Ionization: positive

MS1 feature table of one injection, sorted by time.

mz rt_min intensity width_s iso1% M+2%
140.998 13.08 3.7e1 15 - -
158.965 13.08 3.5e1 7 - -
112.519 13.08 3.5e1 44 - -
100.012 13.08 2.2e1 19 - -
185.991 13.08 9.1e0 4 - -
156.990 13.09 1.1e1 4 - -
117.966 13.11 1.5e1 5 - -
112.967 13.11 1.2e1 3 - -
429.313 13.11 8.5e0 3 - -
165.988 13.12 2.0e1 4 - -
256.921 13.12 1.0e1 2 - -
111.979 13.12 1.0e1 5 - -
114.018 13.12 9.1e0 18 - -
102.086 13.12 6.4e0 5 - -
143.961 13.13 4.3e1 6 - -
112.517 13.13 3.0e1 3 - -
340.361 13.13 1.5e1 3 - -
526.431 13.13 1.4e1 3 - -
178.997 13.13 1.2e1 4 - -
101.070 13.14 1.4e1 3 - -
110.524 13.14 6.8e0 5 - -
153.967 13.15 1.0e1 6 - -
111.522 13.16 5.6e1 83 - -
115.967 13.16 3.6e1 14 - -
335.285 13.16 1.2e1 3 - -
138.976 13.17 1.3e1 9 - -
117.960 13.17 1.2e1 6 - -
313.914 13.17 1.2e1 3 - -
385.309 13.17 1.0e1 3 - -
145.958 13.17 2.9e1 4 - -
101.507 13.17 1.2e1 5 - -
143.962 13.18 4.9e1 4 - -
110.521 13.18 6.1e0 2 - -
141.960 13.20 5.0e1 4 - -
341.265 13.20 1.6e1 4 - -
117.970 13.20 1.3e1 3 - -
526.438 13.21 1.7e1 5 - -
101.971 13.21 7.5e0 5 - -
113.017 13.22 3.6e1 25 - -
241.891 13.22 3.1e1 17 - -
101.074 13.22 1.6e1 5 - -
101.011 13.22 1.2e1 10 - -
570.457 13.22 8.1e0 4 - -
158.967 13.23 3.6e1 7 - -
125.971 13.23 9.7e0 5 - -
286.902 13.23 9.1e0 3 - -
140.993 13.23 4.0e1 4 - -
142.993 13.24 1.4e1 2 - -
102.093 13.24 7.1e0 4 - -
165.990 13.25 1.7e1 4 - -
385.302 13.25 1.2e1 4 - -
112.964 13.25 8.1e0 8 - -
113.515 13.26 8.1e0 3 - -
182.968 13.28 3.4e1 8 - -
145.958 13.28 2.8e1 5 - -
223.989 13.28 1.9e1 5 - -
417.251 13.28 1.5e1 4 - -
140.958 13.28 1.2e1 3 - -
110.518 13.28 1.1e1 3 - -
531.391 13.28 1.0e1 9 - -
147.954 13.28 6.1e0 5 - -
156.997 13.29 1.2e1 4 - -
130.968 13.30 9.1e0 4 - -
102.088 13.31 9.1e0 8 - -
291.890 13.31 8.1e0 8 - -
429.328 13.31 7.1e0 4 - -
117.966 13.32 1.6e1 5 - -
101.010 13.32 1.4e1 3 - -
137.971 13.32 1.3e1 5 - -
284.921 13.33 1.6e1 7 - -
256.918 13.33 1.5e1 3 - -
102.509 13.33 7.1e0 7 - -
137.966 13.34 1.6e1 4 - -
215.884 13.34 7.1e0 4 - -
245.887 13.34 2.2e1 3 - -
124.963 13.34 8.1e0 5 - -
111.520 13.35 4.9e1 10 - -
223.994 13.37 2.4e1 5 - -
114.014 13.38 1.3e1 6 - -
526.428 13.38 1.1e1 3 - -
159.973 13.39 6.1e0 4 - -
154.971 13.39 1.9e1 5 - -
178.992 13.40 9.1e0 5 - -
158.961 13.41 2.7e1 4 - -
165.989 13.41 2.1e1 5 - -
130.965 13.41 7.1e0 5 - -
128.955 13.42 1.2e1 5 - -
244.899 13.43 8.2e0 4 - -
284.916 13.45 2.0e1 13 - -
117.961 13.45 1.9e1 5 - -
243.890 13.45 4.5e1 19 - -
140.998 13.45 4.3e1 8 - -
184.985 13.46 5.5e1 4 - -
140.962 13.48 1.1e1 5 - -
256.917 13.49 1.2e1 5 - -
482.408 13.49 9.1e0 11 - -
182.970 13.50 4.3e1 11 - -
101.069 13.50 1.7e1 12 - -
246.872 13.50 7.1e0 5 - -
491.289 13.51 9.1e0 6 - -
185.989 13.51 8.1e0 9 - -
125.966 13.52 1.1e1 10 - -
102.508 13.52 7.1e0 6 - -
246.898 13.52 7.1e0 5 - -
241.891 13.53 3.4e1 9 - -
128.953 13.54 1.2e1 3 - -
101.505 13.54 1.1e1 4 - -
186.980 13.55 3.0e1 4 - -
158.963 13.55 2.9e1 6 - -
243.889 13.57 3.6e1 5 - -
110.021 13.57 3.2e1 8 - -
100.013 13.57 2.1e1 25 - -
101.008 13.57 1.2e1 7 - -
115.968 13.58 3.2e1 19 - -
354.941 13.58 8.1e0 5 - -
312.262 13.60 2.1e1 5 - -
256.920 13.60 1.5e1 4 - -
182.195 13.61 9.1e0 4 - -
141.960 13.61 3.2e1 5 - -
110.019 13.61 3.1e1 29 - -
245.892 13.62 2.0e1 3 - -
506.264 13.63 7.1e0 3 - -
182.972 13.65 3.9e1 7 - -
186.986 13.65 3.2e1 8 - -
165.991 13.65 2.2e1 9 - -
245.882 13.66 2.0e1 12 - -
541.201 13.66 1.8e1 9 - -
540.209 13.67 1.5e1 3 - -
117.965 13.67 1.4e1 8 - -
114.018 13.67 1.2e1 12 - -
878.659 13.68 1.0e1 5 - -
447.260 13.70 4.7e1 10 - -
271.100 13.71 1.2e1 3 - -
566.582 13.71 6.8e0 6 - -
465.266 13.72 5.8e1 9 - -
156.994 13.72 1.3e1 4 - -
424.373 13.72 1.1e1 4 - -
417.251 13.72 9.1e0 3 - -
140.999 13.72 4.8e1 8 - -
539.194 13.72 3.7e1 12 - -
165.996 13.74 2.1e1 8 - -
100.962 13.74 1.1e1 5 - -
313.917 13.74 1.0e1 5 - -
224.996 13.74 9.1e0 7 - -
377.331 13.74 7.8e0 4 - -
839.575 13.75 1.4e1 4 - -
128.957 13.75 1.1e1 6 - -
536.195 13.75 9.1e0 5 - -
835.645 13.75 8.1e0 3 - -
505.258 13.76 2.9e1 3 - -
422.382 13.76 1.5e1 3 - -
154.969 13.77 1.2e1 8 - -
578.189 13.77 7.1e0 4 - -
100.013 13.77 2.4e1 13 - -
834.622 13.77 1.8e1 4 - -
101.507 13.77 1.4e1 17 - -
795.558 13.77 1.2e1 5 - -
156.989 13.79 1.2e1 6 - -
103.960 13.81 8.1e0 3 - -
141.959 13.82 3.4e1 4 - -
505.267 13.82 1.3e1 3 - -
138.975 13.82 1.2e1 8 - -
158.968 13.83 2.1e1 7 - -
291.894 13.83 9.1e0 4 - -
117.960 13.83 1.8e1 3 - -
795.549 13.84 9.1e0 3 - -
186.979 13.85 3.6e1 6 - -
115.966 13.85 3.2e1 8 - -
241.886 13.85 2.7e1 3 - -
244.897 13.85 9.1e0 5 - -
102.512 13.85 7.1e0 3 - -
101.967 13.85 7.1e0 3 - -
243.886 13.86 5.6e1 6 - -
223.990 13.86 2.4e1 6 - -
101.007 13.86 1.4e1 7 - -
395.372 13.86 7.1e0 4 - -
141.986 13.87 3.4e1 4 - -
354.943 13.87 7.1e0 4 - -
284.916 13.88 2.2e1 6 - -
100.013 13.88 1.9e1 8 - -
130.971 13.88 7.1e0 6 - -
182.968 13.89 4.0e1 13 - -
156.994 13.89 1.6e1 4 - -
790.589 13.90 1.5e1 3 - -
137.971 13.91 1.2e1 5 - -
112.519 13.92 3.6e1 34 - -
422.378 13.92 1.5e1 3 - -
101.511 13.93 1.4e1 11 - -
883.593 13.93 6.1e0 3 - -
244.880 13.94 9.1e0 5 - -
125.973 13.94 8.9e0 3 - -
178.991 13.94 9.1e0 6 - -
141.958 13.95 3.2e1 12 - -
146.983 13.95 1.0e1 3 - -
241.892 13.96 3.0e1 8 - -
552.561 13.98 8.1e0 8 - -
142.992 13.99 2.3e1 11 - -
113.964 13.99 1.9e1 8 - -
137.965 13.99 1.0e1 4 - -
147.950 13.99 8.8e0 4 - -
528.420 13.99 7.1e0 6 - -
576.564 14.00 7.1e0 4 - -
158.969 14.01 1.8e1 9 - -
138.976 14.01 1.3e1 5 - -
100.961 14.01 1.0e1 5 - -
115.968 14.02 3.1e1 16 - -
114.017 14.02 1.3e1 7 - -
566.564 14.02 7.1e0 3 - -
149.028 14.02 7.1e0 7 - -
161.978 14.02 7.1e0 4 - -
703.539 14.02 6.1e0 6 - -
408.367 14.03 1.1e1 6 - -
592.567 14.03 8.1e0 4 - -
140.995 14.05 4.8e1 5 - -
223.989 14.05 3.5e1 8 - -
422.390 14.05 7.1e0 4 - -
160.979 14.05 6.1e0 6 - -
145.960 14.05 3.2e1 6 - -
466.430 14.05 1.7e1 3 - -
487.352 14.05 1.1e1 3 - -
101.962 14.05 6.8e0 4 - -
141.984 14.06 4.9e1 5 - -
747.562 14.06 1.1e1 5 - -
146.985 14.06 9.0e0 4 - -
394.351 14.06 7.1e0 3 - -
760.589 14.06 6.1e0 3 - -
178.989 14.07 1.1e1 3 - -
550.539 14.07 9.1e0 4 - -
245.885 14.08 2.7e1 12 - -
101.010 14.08 1.4e1 6 - -
746.568 14.08 1.3e1 6 - -
795.540 14.08 1.1e1 6 - -
167.997 14.08 7.6e0 5 - -
380.348 14.08 7.1e0 7 - -
508.488 14.08 6.8e0 4 - -
243.890 14.09 5.7e1 3 - -
506.490 14.09 7.1e0 4 - -
103.960 14.09 7.1e0 5 - -
113.967 14.10 1.6e1 6 - -
634.645 14.10 1.0e1 6 - -
102.087 14.10 8.1e0 4 - -
429.333 14.10 1.0e1 5 - -
548.542 14.10 8.1e0 3 - -
186.979 14.11 3.5e1 12 - -
526.416 14.11 7.1e0 3 - -
512.422 14.11 6.1e0 4 - -
153.963 14.13 8.1e0 4 - -
156.989 14.14 1.5e1 9 - -
128.956 14.15 9.1e0 7 - -
195.997 14.15 7.1e0 2 - -
145.955 14.16 2.4e1 5 - -
702.537 14.16 1.3e1 4 - -
149.021 14.16 7.4e0 6 - -
335.157 14.16 2.0e1 6 - -
378.362 14.16 1.1e1 5 - -
518.468 14.16 6.1e0 5 - -
256.915 14.17 1.6e1 6 - -
313.913 14.17 1.0e1 3 - -
101.973 14.17 6.5e0 4 - -
165.990 14.18 2.4e1 3 - -
102.132 14.18 7.5e0 6 - -
141.984 14.19 3.4e1 5 - -
138.977 14.19 1.7e1 4 - -
492.468 14.19 1.2e1 9 - -
137.962 14.19 1.1e1 3 - -
100.959 14.19 7.1e0 6 - -
117.962 14.20 1.3e1 4 - -
590.573 14.20 7.2e0 3 - -
476.418 14.20 6.1e0 4 - -
100.013 14.21 3.8e1 7 - -
115.965 14.21 3.2e1 8 - -
490.443 14.21 8.1e0 5 - -
286.908 14.22 1.7e1 7 - -
144.983 14.23 1.8e1 11 - -
138.981 14.23 1.6e1 8 - -
422.374 14.23 1.1e1 3 - -
146.982 14.23 8.9e0 5 - -
241.891 14.24 2.5e1 11 - -
286.914 14.24 1.9e1 6 - -
125.971 14.24 1.0e1 6 - -
550.518 14.24 8.8e0 3 - -
660.660 14.25 1.1e1 4 - -
576.553 14.26 8.1e0 4 - -
100.957 14.26 7.1e0 4 - -
243.886 14.27 5.4e1 9 - -
140.998 14.27 5.2e1 20 - -
141.988 14.27 4.3e1 4 - -
443.339 14.27 1.0e1 8 - -
241.888 14.27 2.5e1 5 - -
594.590 14.27 1.1e1 4 - -
548.529 14.27 1.0e1 4 - -
578.581 14.28 1.2e1 6 - -
182.187 14.28 1.1e1 3 - -
112.087 14.28 6.6e0 5 - -
128.952 14.28 6.4e0 4 - -
524.525 14.29 1.1e1 5 - -
282.911 14.29 1.0e1 5 - -
468.468 14.29 1.0e1 5 - -
622.631 14.29 9.1e0 10 - -
313.911 14.29 8.1e0 4 - -
145.953 14.30 2.3e1 5 - -
167.983 14.30 6.6e0 4 - -
113.968 14.31 1.9e1 5 - -
596.617 14.31 1.1e1 4 - -
408.368 14.31 1.1e1 4 - -
142.987 14.32 2.1e1 5 - -
158.968 14.32 1.9e1 3 - -
524.536 14.32 1.0e1 3 - -
112.108 14.32 8.1e0 3 - -
272.888 14.32 7.1e0 3 - -
138.977 14.33 1.3e1 4 - -
101.506 14.33 1.1e1 8 - -
182.191 14.34 1.1e1 4 - -
526.436 14.35 1.9e1 7 - -
552.559 14.35 1.5e1 5 - -
378.362 14.35 1.3e1 7 - -
506.472 14.35 1.1e1 5 - -
149.031 14.35 7.1e0 7 - -
145.957 14.36 2.9e1 4 - -
480.448 14.36 1.6e1 3 - -
639.172 14.36 9.1e0 8 - -
357.267 14.36 7.1e0 4 - -
186.982 14.37 3.9e1 3 - -
137.962 14.37 1.1e1 4 - -
156.993 14.37 8.1e0 4 - -
165.995 14.38 2.0e1 4 - -
594.611 14.38 1.1e1 5 - -
114.018 14.38 1.4e1 5 - -
632.636 14.39 1.3e1 3 - -
183.962 14.39 8.3e0 6 - -
140.995 14.40 4.4e1 8 - -
186.986 14.40 2.8e1 3 - -
408.366 14.40 1.9e1 5 - -
112.966 14.40 7.5e0 10 - -
579.575 14.40 7.1e0 7 - -
182.966 14.41 4.4e1 6 - -
468.438 14.41 1.6e1 5 - -
102.130 14.41 7.5e0 4 - -
256.914 14.42 2.0e1 2 - -
494.483 14.42 1.5e1 4 - -
138.977 14.42 1.2e1 7 - -
465.250 14.42 9.4e0 4 - -
550.533 14.43 1.1e1 5 - -
540.554 14.43 1.1e1 7 - -
620.615 14.43 8.1e0 5 - -
522.491 14.43 8.1e0 5 - -
145.958 14.44 3.2e1 5 - -
422.384 14.44 1.6e1 9 - -
538.541 14.44 1.4e1 8 - -
608.602 14.44 1.1e1 5 - -
616.604 14.44 1.0e1 3 - -
663.484 14.44 7.1e0 3 - -
101.010 14.45 1.4e1 11 - -
560.519 14.45 9.6e0 5 - -
117.967 14.46 1.1e1 6 - -
293.887 14.47 1.0e1 4 - -
555.595 14.47 7.1e0 2 - -
113.967 14.48 1.9e1 3 - -
480.459 14.48 1.5e1 2 - -
602.570 14.48 1.2e1 7 - -
632.616 14.48 1.1e1 7 - -
111.976 14.48 8.1e0 4 - -
185.989 14.48 7.1e0 6 - -
223.993 14.49 2.7e1 28 - -
586.516 14.49 7.1e0 5 - -
453.786 14.49 1.2e1 5 - -
508.491 14.50 1.5e1 3 - -
550.543 14.50 1.4e1 5 - -
313.920 14.50 1.0e1 6 - -
367.203 14.51 2.6e1 3 - -
241.889 14.51 2.5e1 7 - -
142.992 14.51 2.4e1 4 - -
447.249 14.51 2.4e1 4 - -
521.482 14.51 7.1e0 4 - -
101.967 14.52 1.1e1 8 - -
658.494 14.52 1.0e1 3 - -
600.557 14.52 9.1e0 4 - -
245.882 14.53 3.0e1 6 - -
580.568 14.53 1.6e1 5 - -
440.425 14.53 1.2e1 2 - -
546.508 14.53 1.1e1 3 - -
536.528 14.54 1.8e1 5 - -
144.985 14.54 1.6e1 11 - -
482.489 14.54 1.4e1 3 - -
532.495 14.54 1.2e1 7 - -
182.191 14.54 9.1e0 5 - -
165.994 14.54 1.8e1 6 - -
505.268 14.54 1.6e1 4 - -
286.907 14.54 1.2e1 4 - -
338.350 14.55 1.0e1 6 - -
391.306 14.55 6.3e0 4 - -
241.885 14.56 2.6e1 5 - -
115.965 14.57 3.3e1 14 - -
156.992 14.57 1.4e1 6 - -
102.131 14.57 9.1e0 5 - -
160.979 14.57 8.8e0 3 - -
448.262 14.58 1.4e1 4 - -
494.815 14.58 1.2e1 5 - -
552.546 14.59 1.8e1 3 - -
137.973 14.59 1.2e1 3 - -
